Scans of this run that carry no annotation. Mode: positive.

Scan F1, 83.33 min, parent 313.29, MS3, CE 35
mz,intensity
257.3071,100
239.0829,45
109.0482,36
137.0782,26
123.0747,21
94.9641,19
151.0866,10
124.9556,10
96.8926,9
221.0291,8
110.8329,6
165.1660,5
117.1180,4
244.4589,4
159.2185,4
138.8176,3
135.3040,3
272.4568,3
112.9929,3
219.1252,2
102.8959,2
201.2038,2

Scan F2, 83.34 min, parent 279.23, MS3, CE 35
mz,intensity
261.2008,100
243.1980,58
221.2311,39
237.1377,39
203.2593,20
169.0347,19
94.9641,18
189.2103,17
149.1152,16
119.0470,15
165.0912,14
120.9877,14
162.8675,14
161.1615,14
182.8492,12
125.1084,12
155.0229,11
251.2560,9
134.5973,8
146.8734,8
224.8543,7
131.2659,7
201.2568,7
174.8558,7
233.0346,6
229.1516,5
83.0454,5
219.2406,5
187.3179,5
191.2986,4
216.9706,4
109.1346,4
150.7450,3
177.1171,3
110.6049,3
144.8735,3

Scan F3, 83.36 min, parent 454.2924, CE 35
mz,intensity
313.2708,100
436.2935,7

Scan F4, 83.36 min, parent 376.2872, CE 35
mz,intensity
358.8552,100
341.3664,96
345.0840,25
330.9876,21
327.3198,16
285.1254,12
355.9936,11
210.9962,11
239.2499,10
347.4262,8
351.2687,8
257.0045,8
312.9188,8
308.8939,7
164.9194,6
298.2340,6
263.1067,5
156.8513,5
147.0172,5
276.9882,5
316.2364,4
237.2101,4
214.9156,4
193.1680,4
333.1021,4
265.2262,4
154.9995,3
243.0715,3
332.1904,3
312.2706,3
162.8865,2

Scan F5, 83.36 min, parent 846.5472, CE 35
mz,intensity
828.4510,100
688.4879,72
810.6440,54
728.4929,39
809.9853,24
792.4582,6

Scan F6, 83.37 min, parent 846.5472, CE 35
mz,intensity
830.5840,100
812.4771,60
829.5889,44
811.4908,42
689.2808,31
729.7835,19
729.0636,17
690.4578,17
787.5898,11
730.5798,10
463.3284,9
834.2137,9
672.5930,8
403.3518,8
707.9986,7
794.5344,7
309.1477,6
712.4830,6
831.2987,5
765.8787,5
728.2972,4
793.5320,4
727.5217,4
670.5641,4
697.3505,3
493.4670,3
265.0908,3
774.7369,3
688.5250,2
788.8084,2

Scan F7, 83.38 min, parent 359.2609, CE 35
mz,intensity
341.2719,100
251.1897,26
241.1835,5
313.3462,3
227.1686,3
285.2732,2
201.0536,2

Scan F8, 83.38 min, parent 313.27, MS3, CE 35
mz,intensity
257.3194,100
239.1857,66
122.8362,19
151.0603,16
221.2982,15
94.9774,12
96.9072,12
109.0945,11
136.9795,8
138.9178,4
127.1035,4
298.1655,4
125.0322,3
149.2218,3
159.0009,2

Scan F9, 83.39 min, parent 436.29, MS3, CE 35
mz,intensity
393.2978,100

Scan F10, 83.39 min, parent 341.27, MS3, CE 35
mz,intensity
323.1991,100
233.1790,26
251.3136,16
159.0916,16
305.0562,15
247.5617,15
321.4821,12
121.0189,10
135.1101,10
313.3688,8
149.2852,7
133.2130,7
299.1663,6
173.1480,6
295.1050,5
319.0012,5
243.3710,4
109.1896,4
168.9444,4
145.1484,4
258.9702,3
138.2719,3
165.0813,3
107.1765,2
125.0704,2
186.9581,2
151.3581,2

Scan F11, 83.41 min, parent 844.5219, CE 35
mz,intensity
828.7168,100
810.5974,84
688.5285,65
728.4203,58
792.5939,18
828.0853,13
809.9649,6
802.7618,3
811.7554,2
809.1473,2

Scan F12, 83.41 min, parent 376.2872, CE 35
mz,intensity
341.2350,100
358.7249,74
359.3407,28
327.1787,27
257.0500,12
300.2009,11
356.7961,10
295.1945,8
330.1969,8
279.2732,7
207.1494,7
345.0613,6
332.6945,6
261.9772,6
267.2028,4
334.1394,4
241.0743,3
272.1459,3
309.3336,3
348.3138,3
324.7326,3
334.8064,3
320.2118,3
258.2228,3
235.1522,3
148.8557,3
296.8296,2
355.3002,2

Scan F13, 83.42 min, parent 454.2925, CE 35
mz,intensity
314.3416,100
313.2945,33
436.7745,3
437.4511,3
367.3978,3
414.1381,2

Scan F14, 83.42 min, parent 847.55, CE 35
mz,intensity
829.5800,100
688.4216,78
828.6307,73
811.5509,67
689.4185,60
728.4396,54
729.5716,42
810.5217,28
793.5325,16
792.5407,11
801.5027,6
562.6300,4
754.6872,4
758.0688,4
666.1909,4
718.6899,4
593.4056,4
516.5520,3
774.1192,3
461.0071,3
769.2149,2
746.6633,2

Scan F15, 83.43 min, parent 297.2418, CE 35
mz,intensity
279.1745,100
239.0582,12
197.0644,5
237.1674,4
138.8451,4
251.1525,2
213.2078,2
181.2302,2

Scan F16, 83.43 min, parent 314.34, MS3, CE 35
mz,intensity
258.3115,100
240.0560,49
108.9599,22
123.3342,14
221.9748,14
257.1993,12
238.9487,9
124.9943,8
151.9451,7
124.0694,7
188.1975,6
160.3857,5
115.7551,4
94.9690,3
127.0470,3
102.6778,3
96.1485,3
148.9971,2
136.8771,2
96.9041,2
97.7662,2

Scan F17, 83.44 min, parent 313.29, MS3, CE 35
mz,intensity
257.2568,100
164.6061,42
158.6190,28

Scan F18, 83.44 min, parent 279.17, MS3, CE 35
mz,intensity
261.2576,100
243.1890,50
221.1062,43
168.6521,27
182.9572,23
203.2386,19
121.1468,19
187.0160,16
237.2726,12
195.0171,12
146.9300,11
135.2217,9
96.7784,8
211.1940,7
251.3893,7
122.9992,7
149.0630,7
177.4053,7
161.1620,7
83.1478,7
262.2650,6
154.8996,6
95.2005,6
197.3195,5
136.7292,5
219.2517,5
179.0560,5
131.0164,5
165.1119,4
141.0079,4
145.1231,4
163.0896,4
81.0115,3
205.2808,3
132.9227,3
139.2914,3

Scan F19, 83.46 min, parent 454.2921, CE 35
mz,intensity
314.3275,100
313.2035,32
437.2888,6
436.0078,5
409.2738,4
414.4848,3
222.2573,2
381.8401,2

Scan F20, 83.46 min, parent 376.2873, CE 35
mz,intensity
341.2178,100
327.1284,16
330.1420,14
345.2091,13
359.3242,13
322.2994,12
334.9033,11
309.9101,9
228.1851,9
317.3898,8
348.2857,8
192.1005,7
254.0480,6
367.1172,5
123.0317,5
298.3257,5
186.8400,5
199.1403,5
181.9594,3
283.1268,2
324.7553,2
279.2300,2
316.6755,2

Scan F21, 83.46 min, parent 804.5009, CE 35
mz,intensity
786.4551,100
686.3281,68
668.4484,63
586.4137,41
546.5222,26
645.5149,16
545.4658,13
768.3735,13
787.5865,9
750.4895,9
423.4309,8
704.4091,6
527.6394,6
646.6088,6
627.4844,5
505.5610,5
628.4730,5
732.5384,4
664.2593,4
563.4583,4
291.0954,4
413.2817,4
686.9534,3
663.4355,3
670.3242,3
327.1267,3
609.4368,3
572.2460,2
650.2898,2
626.3536,2

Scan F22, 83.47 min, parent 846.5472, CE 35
mz,intensity
829.5609,100
810.4895,65
688.4490,55
828.5834,55
811.5178,46
689.5420,44
728.4760,38
729.4360,17
793.6371,7
830.4571,4
792.5457,3
340.0729,2
788.0657,2

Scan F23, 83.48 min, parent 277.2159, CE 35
mz,intensity
149.0955,100
259.2273,88
135.1371,72
241.1631,51
235.1874,51
221.1301,41
163.0207,41
181.0647,40
207.2224,25
121.0341,24
195.0666,20
147.0990,20
175.1560,19
171.1083,18
231.0885,18
161.0762,15
217.1536,14
108.9364,13
159.1280,13
145.0514,12
213.2256,11
199.1955,9
189.1520,8
177.1252,8
256.1419,7
132.9157,7
94.9825,7
179.1782,7
191.1409,7
92.9757,6
174.0711,6
173.0428,6
184.9900,6
107.0284,6
167.0041,5
254.7993,5

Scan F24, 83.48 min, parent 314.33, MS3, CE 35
mz,intensity
258.2963,100
239.9857,49
239.0536,15
257.3589,13
123.9517,9
138.0022,9
111.0072,7
97.1144,7
188.1957,5
89.9966,5
153.0008,5
99.6675,4
139.1062,4
132.0765,3
221.9404,3
109.9574,3
95.0031,3
108.8932,3
112.1017,3
264.9636,2
98.0923,2

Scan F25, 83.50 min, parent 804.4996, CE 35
mz,intensity
686.4550,100
786.4017,99
586.4338,62
546.5403,39
668.3472,37
645.7316,20
329.2090,18
627.5768,18
545.6843,15
650.4053,15
505.6552,14
768.8532,12
392.3171,10
646.7294,9
502.7129,9
768.1463,9
663.6866,7
626.3782,6
373.9871,6
772.7089,6
725.3483,6
787.0906,5
704.2567,5
672.0039,5
713.5604,5
527.6443,4
619.6042,4
382.8051,4
427.2032,3
724.4398,3
667.4422,3
609.3655,3
604.5212,2

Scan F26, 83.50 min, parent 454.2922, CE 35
mz,intensity
314.2693,100
313.3115,35
437.1945,6
436.2170,3
422.8297,2

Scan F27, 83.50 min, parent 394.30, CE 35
mz,intensity
197.1697,100
345.1246,88
349.3347,59
258.2873,30
226.0539,30

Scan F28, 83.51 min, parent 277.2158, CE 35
mz,intensity
149.0793,100
259.2607,92
235.2635,85
135.1099,79
241.2138,57
163.0343,48
195.1010,39
121.0295,37
221.2405,36
181.1671,34
161.1178,27
231.1403,25
177.2083,21
107.1028,19
185.0676,16
159.2028,16
146.9701,15
132.9880,13
207.1263,13
175.2116,12
217.2245,11
199.1608,11
171.1031,11
93.0773,11
166.9253,10
179.0944,9
130.9052,8
151.0466,8
193.0423,8
213.1733,7
136.9977,7
95.0216,6
203.0383,6
209.1746,6
189.1453,5
145.0768,5

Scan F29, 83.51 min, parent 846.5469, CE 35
mz,intensity
829.5873,100
688.3353,72
828.4168,70
811.5014,61
810.4567,56
729.5303,37
728.4674,30
689.4857,28
793.0457,23
812.3019,8
793.7589,8
785.2901,4
581.3447,4
591.7134,4
707.5434,3
415.2574,3
747.5338,2

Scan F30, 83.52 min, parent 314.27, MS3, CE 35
mz,intensity
258.2536,100
240.1746,27
97.0447,11
151.4819,11
256.3375,9
222.3543,9
152.2120,8
124.8193,7
182.2912,6
102.6092,6
138.2922,6
220.2664,5
97.9629,5
257.3411,5
139.1523,4
173.9474,4
95.1482,4
115.0480,4
136.1926,4
124.0224,3
217.5396,2

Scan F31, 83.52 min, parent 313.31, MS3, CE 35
mz,intensity
257.3322,100
239.1690,64
109.0950,20
136.8897,16
221.2786,10
123.1564,9
99.0274,8
94.9265,7
154.7914,7
141.0290,6
124.6622,4
151.0098,4
110.9004,3
97.1544,2
236.9286,2

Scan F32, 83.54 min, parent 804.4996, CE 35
mz,intensity
668.4525,100
786.3704,97
686.4671,94
586.4465,61
546.4455,26
545.3898,18
650.3589,16
768.5399,16
750.5823,16
645.6847,13
787.5041,10
663.5911,10
767.8931,7
627.6678,7
646.5942,7
527.5703,6
704.4154,6
628.3919,6
724.9476,5
732.3871,5
523.0626,5
423.6942,4
416.9334,4
463.3909,4
625.5214,4
603.4509,4
560.5322,4
796.0186,3
666.8915,3
563.2829,3
506.1165,3
654.1014,3
239.1040,3
632.8165,3
643.3740,2
317.9859,2

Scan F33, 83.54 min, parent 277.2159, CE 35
mz,intensity
149.0477,100
259.2413,88
241.1953,64
135.0789,63
163.0113,40
221.0614,35
195.0516,35
235.0412,23
217.2352,20
185.0890,17
175.2211,17
213.1485,16
199.1945,16
177.0773,16
179.1158,15
181.2003,14
159.1044,14
203.2605,14
120.9653,10
107.0539,8
147.1041,8
161.1049,8
189.1330,8
145.1773,7
165.0468,7
231.1130,6
193.2346,6
171.1933,5
142.9636,5
93.0553,4
172.8386,4
131.0588,4
133.1359,4
95.1058,4
129.0239,4
209.0164,3

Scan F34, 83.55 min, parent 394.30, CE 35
mz,intensity
377.4285,100
341.3890,68
376.2146,43
378.1965,22
223.0594,21
122.9881,14
281.1103,13
271.2977,11
389.2717,9
237.0399,8
363.2492,7
335.3380,6
254.8939,6
215.2664,6
304.2733,6
281.9212,5
267.2916,5
180.9968,5
122.0988,4
296.1962,4
349.2324,4
344.8555,4
216.0203,4
112.9684,4
235.1483,4
263.2798,3

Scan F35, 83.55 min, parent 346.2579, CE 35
mz,intensity
328.2833,100
329.2216,40
293.2935,30
310.9331,25
310.2554,20
275.2699,15
251.2851,14
279.3390,13
210.9291,10
235.2830,10
247.0096,10
296.9777,9
252.9749,9
120.8953,9
223.1414,8
323.3522,8
177.0640,7
155.1364,7
147.0243,6
190.2320,6
283.3414,6
200.0917,5
225.1364,5
309.0828,5
170.7986,5
127.0319,5
330.9819,5
167.0054,4
233.1852,4
183.0989,4
337.2781,4
305.0625,4
193.1790,4
113.0195,4
255.0662,3
219.9782,3

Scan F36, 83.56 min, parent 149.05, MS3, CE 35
mz,intensity
121.0809,100
80.9074,90
92.9592,86
107.1637,84
79.0877,40
66.9732,12

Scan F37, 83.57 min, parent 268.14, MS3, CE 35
mz,intensity
212.0650,100
252.1929,7

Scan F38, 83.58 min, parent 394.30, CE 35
mz,intensity
376.4211,100
377.3193,87
345.4116,33
292.2525,26
371.7314,23
353.2802,22
161.1456,20
262.2034,18
359.2293,17
166.0191,16
254.0724,12
379.6521,12
310.2264,10
149.9095,10
211.2255,9
293.2097,7
138.0418,6
259.1514,6
296.2503,6
169.1938,6
228.8523,5
322.1871,5
247.1154,5
327.2277,4
323.6793,4
245.2762,4
363.2723,4
309.0916,4
156.9604,4
185.1967,4

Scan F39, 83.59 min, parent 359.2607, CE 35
mz,intensity
341.2296,100
265.3281,13
247.2301,4
323.0660,4
298.8718,4
273.2072,3
328.2072,2
316.7471,2

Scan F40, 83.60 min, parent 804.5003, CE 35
mz,intensity
668.6845,100
687.4534,98
587.4506,97
669.5279,76
586.4775,63
787.5955,36
546.3906,29
646.5554,24
566.5507,21
686.3083,21
628.4339,20
751.0718,19
786.1548,18
569.4542,18
664.4798,16
769.5438,15
528.4390,14
651.3597,13
772.3926,13
369.2641,12
788.4089,12
705.2957,10
627.3159,10
704.0535,9
242.2053,9
547.3283,9
611.2611,9
565.1225,7
506.3212,7
523.0848,7
464.3729,6
629.2208,6
317.9385,6
424.4392,4
505.4437,4
649.5349,4

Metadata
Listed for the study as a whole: food metagenome, blank sample
Instrument: LTQ-FT (Thermo Fisher Scientific)
Sample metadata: organism: food metagenome; food: Tofu
Data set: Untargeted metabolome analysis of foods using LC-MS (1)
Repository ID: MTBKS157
